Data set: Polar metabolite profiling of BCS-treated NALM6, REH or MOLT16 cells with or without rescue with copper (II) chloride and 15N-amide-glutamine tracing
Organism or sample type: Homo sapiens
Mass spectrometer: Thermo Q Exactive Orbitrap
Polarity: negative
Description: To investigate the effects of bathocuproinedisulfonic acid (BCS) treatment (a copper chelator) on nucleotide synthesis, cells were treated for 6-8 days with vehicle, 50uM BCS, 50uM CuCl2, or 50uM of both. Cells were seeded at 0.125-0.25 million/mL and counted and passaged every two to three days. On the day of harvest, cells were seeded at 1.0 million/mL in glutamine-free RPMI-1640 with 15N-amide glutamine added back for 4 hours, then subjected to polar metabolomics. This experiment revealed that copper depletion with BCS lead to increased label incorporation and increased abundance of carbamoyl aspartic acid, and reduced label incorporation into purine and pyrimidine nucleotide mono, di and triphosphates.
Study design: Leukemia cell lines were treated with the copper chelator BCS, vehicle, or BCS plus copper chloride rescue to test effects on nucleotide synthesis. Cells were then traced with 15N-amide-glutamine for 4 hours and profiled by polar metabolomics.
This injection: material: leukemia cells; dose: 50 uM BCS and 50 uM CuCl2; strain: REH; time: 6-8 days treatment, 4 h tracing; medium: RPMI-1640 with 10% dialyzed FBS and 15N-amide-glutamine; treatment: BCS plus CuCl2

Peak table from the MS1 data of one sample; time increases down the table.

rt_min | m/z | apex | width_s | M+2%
10.58 | 453.994 | 5.4e5 | 11 | -
10.59 | 459.001 | 5.1e5 | 13 | -
10.59 | 574.091 | 2.8e5 | 16 | -
10.59 | 409.034 | 2.4e5 | 6 | -
10.59 | 452.994 | 2.1e5 | 12 | -
10.61 | 110.026 | 3.8e5 | 88 | -
10.61 | 310.989 | 3.0e5 | 13 | -
10.64 | 201.005 | 1.1e6 | 18 | -
10.64 | 333.060 | 5.1e5 | 12 | -
10.66 | 302.052 | 2.1e6 | 22 | -
10.66 | 259.023 | 7.1e5 | 12 | -
10.69 | 103.004 | 5.7e5 | 42 | -
10.71 | 323.063 | 6.2e5 | 19 | -
10.71 | 303.056 | 3.3e5 | 18 | -
10.71 | 175.034 | 1.9e5 | 19 | -
10.73 | 382.064 | 2.3e5 | 4 | -
10.73 | 292.068 | 1.9e5 | 21 | -
10.74 | 88.988 | 7.4e5 | 32 | -
10.74 | 221.061 | 4.3e5 | 12 | -
10.74 | 351.094 | 2.6e5 | 54 | -
10.76 | 396.971 | 3.0e5 | 10 | -
10.76 | 453.090 | 2.2e5 | 21 | -
10.78 | 394.032 | 7.9e5 | 13 | -
10.78 | 348.027 | 4.7e5 | 16 | -
10.78 | 350.026 | 1.8e5 | 18 | -
10.79 | 351.038 | 1.1e6 | 12 | -
10.79 | 333.028 | 9.9e5 | 12 | -
10.79 | 161.047 | 2.8e5 | 15 | -
10.79 | 387.043 | 2.5e5 | 12 | -
10.79 | 332.032 | 2.5e5 | 11 | -
10.79 | 98.967 | 1.9e5 | 44 | -
10.81 | 319.012 | 1.9e6 | 9 | 3
10.81 | 349.023 | 1.9e6 | 18 | -
10.81 | 578.961 | 1.6e6 | 27 | -
10.81 | 376.022 | 8.8e5 | 12 | -
10.81 | 243.063 | 7.7e5 | 12 | -
10.81 | 362.006 | 7.1e5 | 10 | -
10.81 | 318.016 | 5.2e5 | 9 | -
10.81 | 71.014 | 5.1e5 | 15 | -
10.81 | 369.032 | 4.8e5 | 12 | -
10.81 | 106.024 | 4.6e5 | 31 | -
10.81 | 198.987 | 3.3e5 | 18 | -
10.81 | 275.022 | 3.1e5 | 9 | -
10.81 | 379.966 | 2.9e5 | 21 | -
10.81 | 350.074 | 2.7e5 | 16 | -
10.81 | 407.009 | 2.2e5 | 18 | -
10.81 | 151.053 | 1.9e5 | 18 | -
10.81 | 280.978 | 1.7e5 | 12 | -
10.83 | 99.009 | 1.3e6 | 10 | -
10.83 | 76.970 | 6.1e5 | 118 | -
10.83 | 385.027 | 2.3e5 | 13 | -
10.83 | 335.977 | 2.3e5 | 28 | -
10.83 | 178.009 | 1.9e5 | 13 | -
10.83 | 305.033 | 1.9e5 | 10 | -
10.83 | 346.062 | 1.9e5 | 13 | -
10.86 | 273.074 | 1.8e6 | 12 | -
10.86 | 88.988 | 8.1e5 | 9 | -
10.86 | 309.047 | 2.3e5 | 15 | -
10.86 | 175.019 | 2.2e5 | 10 | -
10.86 | 580.956 | 2.1e5 | 24 | -
10.86 | 307.031 | 1.9e5 | 12 | -
10.86 | 114.021 | 1.7e5 | 41 | -
10.86 | 213.053 | 1.7e5 | 15 | -
10.88 | 257.982 | 1.9e6 | 3 | 9
10.88 | 361.023 | 1.8e6 | 12 | 3
10.88 | 345.058 | 1.5e6 | 13 | -
10.88 | 426.059 | 5.9e5 | 3 | -
10.88 | 381.049 | 4.9e5 | 3 | -
10.88 | 360.027 | 4.7e5 | 12 | -
10.88 | 395.020 | 4.7e5 | 4 | -
10.88 | 317.033 | 4.3e5 | 10 | 25
10.88 | 428.057 | 3.0e5 | 3 | -
10.88 | 382.064 | 2.4e5 | 3 | -
10.88 | 192.053 | 8.5e5 | 12 | -
10.88 | 242.056 | 2.7e5 | 12 | -
10.88 | 356.063 | 1.8e5 | 12 | -
10.90 | 359.007 | 2.8e5 | 12 | -
10.90 | 322.079 | 2.3e5 | 20 | -
10.91 | 365.037 | 1.7e6 | 13 | -
10.91 | 465.090 | 9.5e5 | 12 | 5
10.91 | 100.041 | 5.1e5 | 90 | -
10.91 | 236.042 | 2.5e5 | 12 | -
10.91 | 185.988 | 2.3e5 | 40 | -
10.91 | 206.032 | 2.1e5 | 24 | -
10.91 | 283.058 | 1.9e5 | 11 | -
10.91 | 134.048 | 1.8e5 | 10 | -
10.93 | 257.043 | 1.9e5 | 11 | -
10.93 | 338.074 | 6.2e5 | 15 | -
10.93 | 266.089 | 4.7e5 | 13 | -
10.93 | 109.042 | 2.6e5 | 46 | -
10.93 | 381.032 | 1.8e5 | 12 | -
10.93 | 116.985 | 1.7e5 | 28 | -
10.96 | 170.995 | 8.3e5 | 13 | -
10.96 | 289.034 | 4.5e5 | 15 | -
10.96 | 118.016 | 3.4e5 | 16 | -
10.96 | 146.011 | 2.2e5 | 10 | -
10.96 | 198.005 | 2.1e5 | 13 | -
10.98 | 392.017 | 1.9e6 | 7 | -
10.98 | 389.018 | 6.5e5 | 8 | -
10.98 | 201.053 | 2.7e5 | 18 | -
10.98 | 237.026 | 2.2e5 | 16 | -
10.98 | 166.056 | 2.1e5 | 38 | -
11.01 | 310.989 | 4.1e5 | 42 | -
11.01 | 366.087 | 2.0e5 | 13 | -
11.03 | 208.047 | 4.1e5 | 16 | -
11.03 | 361.042 | 2.1e5 | 13 | -
11.03 | 440.999 | 1.8e5 | 17 | -
11.05 | 423.000 | 5.2e5 | 6 | -
11.05 | 573.107 | 1.8e5 | 8 | -
11.06 | 135.026 | 2.0e6 | 9 | -
11.06 | 365.085 | 1.6e6 | 16 | -
11.06 | 127.005 | 9.7e5 | 83 | -
11.06 | 424.056 | 3.2e5 | 6 | -
11.06 | 234.063 | 1.8e5 | 4 | -
11.06 | 371.539 | 1.7e5 | 4 | -
11.08 | 423.047 | 6.5e5 | 19 | -
11.08 | 332.063 | 4.1e5 | 26 | -
11.08 | 423.248 | 1.9e5 | 6 | -
11.08 | 257.982 | 2.5e6 | 3 | -
11.08 | 351.039 | 1.7e6 | 42 | -
11.08 | 87.009 | 1.6e6 | 9 | -
11.08 | 134.989 | 1.0e6 | 6 | -
11.08 | 72.993 | 8.6e5 | 13 | -
11.08 | 135.025 | 8.3e5 | 10 | -
11.08 | 427.055 | 6.5e5 | 3 | -
11.08 | 602.988 | 6.0e5 | 4 | -
11.08 | 207.005 | 4.7e5 | 7 | -
11.08 | 409.044 | 4.7e5 | 3 | -
11.08 | 71.014 | 4.0e5 | 10 | -
11.08 | 86.025 | 3.8e5 | 38 | -
11.08 | 89.007 | 3.1e5 | 10 | -
11.08 | 229.987 | 2.5e5 | 6 | -
11.08 | 113.026 | 2.0e5 | 18 | -
11.11 | 88.988 | 1.8e6 | 41 | -
11.11 | 392.904 | 8.3e5 | 12 | -
11.11 | 438.983 | 6.3e5 | 10 | -
11.11 | 457.997 | 5.4e5 | 15 | -
11.11 | 452.995 | 4.0e5 | 18 | -
11.11 | 647.006 | 3.6e5 | 8 | -
11.11 | 278.057 | 3.5e5 | 15 | -
11.11 | 273.026 | 3.4e5 | 10 | -
11.13 | 534.972 | 6.1e5 | 13 | -
11.13 | 282.519 | 5.1e5 | 12 | -
11.13 | 565.049 | 1.8e6 | 13 | -
11.13 | 735.981 | 1.7e6 | 13 | 88
11.13 | 157.013 | 9.0e5 | 44 | -
11.13 | 531.951 | 5.8e5 | 13 | -
11.13 | 136.043 | 5.8e5 | 13 | -
11.13 | 282.021 | 3.8e5 | 7 | -
11.13 | 437.007 | 2.1e5 | 25 | -
11.13 | 189.053 | 1.9e5 | 13 | -
11.13 | 574.091 | 1.8e5 | 14 | -
11.13 | 517.971 | 1.8e5 | 7 | -
11.15 | 426.023 | 1.1e6 | 9 | -
11.15 | 264.473 | 2.5e6 | 16 | -
11.15 | 257.982 | 2.2e6 | 3 | -
11.15 | 117.021 | 1.6e6 | 21 | -
11.15 | 279.053 | 1.2e6 | 22 | -
11.15 | 350.042 | 4.7e5 | 40 | -
11.15 | 78.959 | 3.9e5 | 19 | -
11.15 | 105.759 | 3.2e5 | 22 | -
11.15 | 547.964 | 1.9e5 | 13 | -
11.15 | 281.052 | 1.8e5 | 9 | -
11.17 | 378.038 | 4.2e5 | 26 | -
11.17 | 545.970 | 2.4e5 | 16 | -
11.18 | 135.026 | 2.2e6 | 13 | -
11.18 | 135.027 | 1.8e6 | 7 | -
11.18 | 89.025 | 1.4e6 | 76 | -
11.18 | 307.048 | 1.3e6 | 19 | -
11.18 | 422.994 | 1.2e6 | 22 | -
11.18 | 134.990 | 1.2e6 | 7 | -
11.18 | 428.017 | 9.5e5 | 16 | -
11.18 | 134.049 | 6.1e5 | 18 | -
11.18 | 265.472 | 4.0e5 | 16 | -
11.18 | 306.052 | 3.3e5 | 14 | -
11.18 | 367.487 | 3.2e5 | 13 | -
11.18 | 424.056 | 2.7e5 | 6 | -
11.18 | 228.985 | 2.6e5 | 12 | -
11.18 | 206.937 | 2.3e5 | 10 | -
11.18 | 571.092 | 2.3e5 | 15 | -
11.20 | 364.073 | 2.4e5 | 21 | -
11.20 | 303.036 | 3.1e5 | 20 | -
11.20 | 368.484 | 3.0e5 | 13 | -
11.20 | 289.116 | 2.7e5 | 11 | -
11.20 | 423.070 | 2.4e5 | 20 | -
11.20 | 403.992 | 2.2e5 | 18 | -
11.20 | 319.044 | 2.2e5 | 13 | -
11.23 | 391.033 | 2.2e6 | 3 | -
11.23 | 379.033 | 1.8e6 | 27 | -
11.23 | 363.069 | 1.5e6 | 25 | -
11.23 | 602.988 | 1.4e6 | 3 | -
11.23 | 138.988 | 9.4e5 | 6 | -
11.23 | 427.055 | 8.1e5 | 4 | -
11.23 | 397.964 | 7.6e5 | 3 | -
11.23 | 409.044 | 6.7e5 | 4 | -
11.23 | 396.971 | 6.6e5 | 6 | -
11.23 | 390.037 | 6.5e5 | 3 | -
11.23 | 503.056 | 5.4e5 | 4 | -
11.23 | 229.987 | 5.1e5 | 4 | -
11.23 | 71.014 | 5.1e5 | 10 | -
11.23 | 177.030 | 5.0e5 | 4 | -
11.23 | 308.981 | 4.9e5 | 3 | -
11.23 | 350.976 | 3.7e5 | 3 | -
11.23 | 381.048 | 3.5e5 | 3 | -
11.23 | 110.993 | 3.3e5 | 69 | -
11.23 | 176.021 | 2.8e5 | 12 | -
11.23 | 362.085 | 2.8e5 | 6 | -
11.23 | 394.987 | 2.6e5 | 7 | -
11.23 | 362.994 | 2.6e5 | 4 | -
11.23 | 423.260 | 2.4e5 | 6 | -
11.23 | 422.799 | 2.0e5 | 5 | -
11.23 | 104.036 | 1.9e5 | 12 | -
11.23 | 426.057 | 1.8e5 | 6 | -
11.23 | 367.052 | 1.8e5 | 6 | -
11.23 | 261.073 | 1.7e5 | 6 | -
11.25 | 380.065 | 3.1e5 | 16 | -
11.25 | 135.073 | 7.8e5 | 12 | -
11.25 | 72.993 | 5.1e5 | 15 | -
11.25 | 291.084 | 4.0e5 | 28 | -
11.25 | 135.047 | 2.6e5 | 12 | -
11.25 | 423.255 | 2.3e5 | 13 | -
11.25 | 135.016 | 1.8e5 | 12 | -
11.28 | 135.044 | 2.8e5 | 6 | -
11.28 | 424.056 | 1.8e5 | 7 | -
11.30 | 335.074 | 5.1e5 | 15 | -
11.30 | 459.002 | 4.8e5 | 28 | -
11.30 | 259.023 | 3.2e5 | 13 | -
11.30 | 380.037 | 2.0e5 | 26 | -
11.30 | 362.042 | 1.9e5 | 15 | -
11.30 | 170.011 | 1.7e5 | 64 | -
11.33 | 241.013 | 1.0e6 | 12 | -
11.33 | 80.965 | 5.4e5 | 415 | -
11.33 | 368.009 | 3.2e5 | 15 | -
11.33 | 192.025 | 1.8e5 | 15 | -
11.33 | 132.032 | 1.8e5 | 10 | -
11.33 | 153.032 | 1.8e5 | 19 | -
11.35 | 143.109 | 2.6e5 | 93 | -
11.35 | 185.988 | 2.4e5 | 50 | -
11.38 | 135.027 | 8.5e5 | 7 | -
11.38 | 363.038 | 5.4e5 | 23 | -
11.38 | 317.016 | 2.9e5 | 12 | -
11.38 | 309.048 | 2.3e5 | 14 | -
11.38 | 177.005 | 2.0e5 | 18 | -
11.38 | 245.042 | 1.8e5 | 13 | -
11.40 | 201.053 | 1.2e6 | 13 | -
11.40 | 372.004 | 2.9e5 | 15 | -
11.42 | 261.949 | 8.2e5 | 16 | -
11.42 | 228.997 | 1.1e6 | 48 | -
11.42 | 87.009 | 1.1e6 | 10 | -
11.42 | 135.026 | 8.6e5 | 9 | -
11.42 | 99.009 | 6.5e5 | 4 | -
11.42 | 357.971 | 5.5e5 | 18 | -
11.42 | 438.995 | 1.9e5 | 24 | -
11.42 | 373.101 | 1.9e5 | 10 | -
11.47 | 341.073 | 6.4e5 | 13 | -
11.47 | 362.998 | 2.0e5 | 10 | -
11.47 | 134.990 | 4.5e5 | 19 | -
11.47 | 667.025 | 2.5e5 | 28 | -
11.47 | 197.978 | 1.8e5 | 37 | -
11.47 | 245.031 | 1.7e5 | 18 | -
11.50 | 135.037 | 7.0e5 | 19 | -
11.50 | 135.075 | 2.4e5 | 7 | -
11.50 | 154.977 | 2.4e5 | 12 | -
11.52 | 128.001 | 2.6e6 | 21 | -
11.52 | 303.084 | 7.3e5 | 12 | -
11.52 | 134.047 | 5.7e5 | 13 | -
11.52 | 146.019 | 3.2e5 | 36 | -
11.52 | 285.074 | 2.5e5 | 12 | -
11.52 | 144.032 | 2.2e5 | 46 | -
11.52 | 337.012 | 1.9e5 | 11 | -
11.55 | 206.032 | 1.2e6 | 19 | -
11.55 | 421.044 | 1.2e6 | 22 | -
11.55 | 214.018 | 5.1e5 | 37 | -
11.55 | 184.987 | 3.4e5 | 19 | -
11.55 | 162.042 | 1.7e5 | 18 | -
11.57 | 334.011 | 1.8e6 | 12 | -
11.57 | 72.993 | 3.8e5 | 19 | -
11.57 | 235.047 | 3.4e5 | 15 | -
11.57 | 135.039 | 3.0e5 | 16 | -
11.57 | 246.991 | 2.7e5 | 9 | -
11.57 | 643.119 | 2.7e5 | 12 | -
11.60 | 403.032 | 7.7e5 | 19 | -
11.60 | 149.011 | 6.7e5 | 13 | -
11.60 | 263.022 | 4.7e5 | 12 | -
11.60 | 359.074 | 4.4e5 | 18 | -
11.60 | 488.052 | 3.9e5 | 16 | -
11.60 | 239.005 | 3.4e5 | 23 | -
11.60 | 365.018 | 2.7e5 | 12 | -
11.60 | 316.013 | 2.3e5 | 11 | -
11.62 | 368.977 | 2.0e5 | 12 | -
11.62 | 188.021 | 9.7e5 | 39 | -
11.62 | 334.023 | 5.0e5 | 10 | -
11.62 | 350.055 | 2.0e5 | 15 | -
11.62 | 421.056 | 1.7e5 | 13 | -
11.65 | 129.021 | 2.7e6 | 6 | -
11.65 | 87.009 | 9.1e5 | 7 | -
11.65 | 88.004 | 5.1e5 | 185 | -
11.65 | 403.045 | 2.2e5 | 13 | -
11.65 | 293.050 | 2.1e5 | 21 | -
11.65 | 319.012 | 1.9e5 | 12 | -
11.65 | 333.047 | 1.7e5 | 13 | -
11.67 | 426.071 | 2.7e5 | 25 | -
11.67 | 197.997 | 1.9e5 | 7 | -
11.67 | 265.057 | 1.9e5 | 11 | -
11.67 | 259.023 | 1.8e5 | 13 | -
11.70 | 232.028 | 2.6e5 | 30 | -
11.70 | 114.021 | 1.7e5 | 148 | -
11.72 | 335.044 | 5.6e5 | 17 | -
11.72 | 337.023 | 7.4e5 | 7 | -
11.72 | 334.048 | 2.1e5 | 13 | -
11.72 | 158.011 | 2.0e5 | 40 | -
11.72 | 440.999 | 1.8e5 | 12 | -
11.75 | 353.054 | 2.0e5 | 10 | -
11.75 | 134.991 | 2.0e5 | 10 | -
11.75 | 336.026 | 2.0e5 | 8 | -
11.77 | 439.035 | 7.6e5 | 11 | -
11.77 | 313.005 | 2.6e6 | 36 | 3
11.77 | 406.044 | 1.2e6 | 15 | 16
11.77 | 409.100 | 7.3e5 | 18 | -
11.77 | 367.051 | 3.6e5 | 12 | -
11.77 | 365.036 | 3.2e5 | 21 | -
11.77 | 348.058 | 3.0e5 | 18 | -
11.77 | 168.982 | 2.7e5 | 12 | -
11.77 | 209.041 | 2.4e5 | 12 | -
11.77 | 185.113 | 1.8e5 | 468 | -
11.77 | 323.062 | 1.8e5 | 13 | -
11.77 | 397.044 | 1.7e5 | 11 | -
11.79 | 424.055 | 1.8e6 | 18 | -
11.79 | 423.059 | 5.9e5 | 15 | -
11.79 | 237.026 | 4.1e5 | 27 | -
11.79 | 605.005 | 2.4e5 | 6 | -
11.79 | 285.026 | 2.0e5 | 16 | -
11.80 | 362.085 | 1.7e6 | 13 | -
11.80 | 267.036 | 1.1e6 | 13 | -
11.80 | 417.054 | 7.0e5 | 9 | -
11.80 | 312.008 | 6.7e5 | 36 | -
11.80 | 405.048 | 3.7e5 | 15 | -
11.80 | 443.014 | 3.6e5 | 11 | -
11.80 | 381.080 | 3.3e5 | 21 | -
11.80 | 572.123 | 2.9e5 | 9 | -
11.80 | 453.090 | 2.8e5 | 21 | -
11.80 | 140.982 | 2.7e5 | 10 | -
11.82 | 578.961 | 6.1e5 | 23 | -
11.82 | 673.071 | 2.0e5 | 9 | -
11.82 | 87.009 | 1.6e6 | 15 | -
11.82 | 100.989 | 1.5e6 | 15 | -
11.82 | 441.051 | 1.5e6 | 12 | 4
11.82 | 99.009 | 7.1e5 | 9 | -
11.82 | 117.021 | 6.9e5 | 62 | -
11.82 | 419.068 | 3.1e5 | 7 | -
11.82 | 126.021 | 3.0e5 | 49 | -
11.82 | 199.172 | 1.8e5 | 88 | -
11.85 | 611.146 | 4.6e5 | 16 | 13
11.85 | 279.036 | 2.4e5 | 12 | -
11.85 | 383.065 | 1.8e5 | 9 | -
11.87 | 345.058 | 2.1e5 | 25 | -
11.87 | 304.997 | 2.4e6 | 10 | -
11.87 | 242.032 | 6.7e5 | 13 | -
11.87 | 245.012 | 4.7e5 | 12 | -
11.87 | 165.035 | 4.5e5 | 16 | -
11.87 | 393.050 | 2.3e5 | 21 | -
11.87 | 173.027 | 1.9e5 | 13 | -
11.87 | 234.031 | 1.7e5 | 9 | -
11.89 | 338.967 | 2.6e5 | 16 | -
11.89 | 439.022 | 1.7e5 | 15 | -
11.90 | 263.022 | 8.1e5 | 12 | -
11.90 | 336.058 | 7.6e5 | 18 | -
11.90 | 233.012 | 6.3e5 | 12 | -
11.90 | 304.000 | 6.0e5 | 10 | -
11.90 | 289.002 | 2.6e5 | 16 | -
11.90 | 262.026 | 2.1e5 | 10 | -
11.90 | 165.099 | 1.8e5 | 10 | -
11.90 | 324.058 | 1.8e5 | 17 | -
11.90 | 323.007 | 1.7e5 | 12 | -
11.91 | 322.972 | 7.1e5 | 12 | -
11.91 | 340.983 | 5.3e5 | 13 | -
11.91 | 235.028 | 5.2e5 | 17 | -
11.91 | 418.960 | 4.8e5 | 12 | -
11.92 | 133.016 | 1.4e6 | 43 | -
11.92 | 201.053 | 8.8e5 | 18 | -
11.92 | 305.063 | 5.4e5 | 12 | -
11.92 | 161.028 | 4.5e5 | 12 | -
11.92 | 617.154 | 4.1e5 | 12 | -
11.92 | 292.068 | 3.4e5 | 22 | -
11.92 | 277.018 | 2.7e5 | 16 | -
11.94 | 128.970 | 9.4e5 | 13 | 18
11.94 | 132.997 | 6.9e5 | 15 | -
11.94 | 321.008 | 5.9e5 | 16 | -
11.94 | 290.949 | 5.5e5 | 12 | 23
11.94 | 204.981 | 5.1e5 | 12 | -
11.94 | 320.991 | 4.3e5 | 10 | -
11.94 | 304.013 | 4.0e5 | 13 | -
11.94 | 299.917 | 3.4e5 | 10 | -
11.94 | 226.933 | 3.1e5 | 7 | -
11.94 | 200.954 | 3.1e5 | 9 | -
11.94 | 300.914 | 3.0e5 | 10 | -
11.94 | 410.991 | 2.7e5 | 9 | -
11.94 | 215.057 | 2.1e5 | 18 | -
11.94 | 591.068 | 2.0e5 | 12 | -
11.94 | 263.053 | 1.9e5 | 12 | -
